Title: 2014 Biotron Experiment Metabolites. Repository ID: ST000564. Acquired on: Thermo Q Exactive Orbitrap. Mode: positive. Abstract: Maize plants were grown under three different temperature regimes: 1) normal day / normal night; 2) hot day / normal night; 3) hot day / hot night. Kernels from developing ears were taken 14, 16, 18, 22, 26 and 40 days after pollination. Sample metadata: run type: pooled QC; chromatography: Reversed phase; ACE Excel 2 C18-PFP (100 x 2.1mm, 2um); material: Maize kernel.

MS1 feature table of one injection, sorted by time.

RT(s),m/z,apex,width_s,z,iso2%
795,141.0911,9.8e4,7,-,-
795,83.0719,6.2e4,4,-,-
795,239.1277,2.4e5,5,1,-
795,316.2246,1.2e5,19,-,-
795,174.0678,5.2e4,5,-,-
796,126.0778,7.8e4,21,-,-
796,255.2317,4.9e4,14,-,-
796,123.0492,5.5e5,34,-,-
796,295.1906,1.5e5,7,1,-
797,217.1227,5.8e4,6,-,-
797,308.2794,5.5e4,12,-,-
797,291.2532,4.9e4,9,-,-
798,90.5266,6.1e5,8,-,-
798,113.0363,4.9e4,21,-,-
799,280.2639,2.2e5,14,1,-
799,320.2559,1.5e5,8,1,-
799,197.1539,6.1e4,8,-,-
799,183.0805,5.6e5,5,1,-
800,81.5211,6.2e5,2,-,-
800,237.1851,6.9e4,7,-,-
801,214.2168,4.8e5,17,1,-
801,292.2247,5.0e4,5,-,-
801,270.2427,4.5e4,6,-,-
801,249.2213,1.2e5,9,-,-
801,111.0558,1.5e5,133,-,-
802,126.0778,8.1e4,15,-,-
802,334.2348,2.8e5,6,1,-
802,295.2463,4.3e4,10,-,-
802,336.2506,5.9e4,6,-,-
802,82.0227,5.2e4,9,-,-
803,90.5073,6.5e4,8,-,-
803,294.2428,1.9e5,8,-,-
803,315.2529,1.0e5,4,1,-
803,89.5072,2.0e5,5,-,-
804,337.2353,5.4e4,6,-,-
804,297.2421,1.3e5,7,1,-
804,399.2632,1.1e5,76,-,-
805,411.7700,5.9e4,26,-,-
805,111.5413,1.9e5,27,-,-
806,398.7624,2.1e5,116,-,-
806,101.0445,5.2e4,5,-,-
806,89.5072,1.7e5,2,-,-
806,83.0410,1.5e5,4,-,-
807,269.2113,2.2e5,5,1,-
808,101.0605,9.0e4,16,-,-
808,101.0986,5.4e4,5,-,-
809,231.2110,6.2e4,20,-,-
809,81.5211,5.8e5,4,-,-
809,83.0771,6.0e4,10,-,-
809,101.0828,5.1e4,6,-,-
810,89.5072,1.8e5,3,-,-
810,362.2663,5.3e4,7,-,-
810,292.2246,7.1e4,4,-,-
810,270.2428,5.8e4,4,-,-
810,110.5222,2.6e5,5,-,-
811,267.1720,5.9e4,4,-,-
812,167.0705,1.4e5,5,-,-
813,83.0808,1.6e5,2,-,-
813,83.0408,1.6e5,2,-,-
813,83.0448,6.2e4,3,-,-
814,81.5211,5.1e5,2,-,-
814,83.0416,1.5e5,2,-,-
814,136.1123,4.5e4,67,-,-
815,83.0813,1.6e5,4,-,-
815,158.9643,9.9e4,26,-,-
815,215.1641,1.0e5,4,-,-
815,127.1121,9.5e4,5,-,-
815,126.0776,8.4e4,2,-,-
815,124.0762,6.7e4,129,-,-
815,98.0608,4.8e4,113,-,-
816,83.0771,6.4e4,7,-,-
816,172.1335,5.9e4,5,-,-
816,459.3560,5.1e4,4,-,-
816,83.0691,1.8e5,2,-,-
816,82.0228,4.8e4,23,-,-
816,83.0797,8.0e4,3,-,-
817,101.0445,5.6e4,10,-,-
817,151.0980,5.0e4,13,-,-
818,101.0605,6.6e4,4,-,-
818,89.5073,1.8e5,5,-,-
818,372.3473,7.8e4,5,1,-
819,126.0778,8.6e4,4,-,-
819,155.1067,8.1e4,8,-,-
819,352.3058,4.9e4,4,-,-
819,355.2242,5.2e4,3,-,-
819,98.0970,4.5e4,73,-,-
819,412.2717,4.4e4,10,-,-
819,335.2192,2.0e5,6,1,-
819,89.5072,1.6e5,1,-,-
819,311.2216,1.1e5,16,1,-
819,394.3289,8.2e4,4,-,-
820,279.1590,2.0e5,5,1,-
820,83.0409,1.7e5,2,-,-
820,167.0341,1.3e5,4,-,-
820,330.2641,8.0e4,6,-,-
820,293.2113,6.3e4,27,-,-
820,249.1848,9.2e4,5,-,-
820,149.0234,1.1e5,5,-,-
821,83.0728,5.3e4,8,-,-
821,412.7771,1.8e5,111,-,-
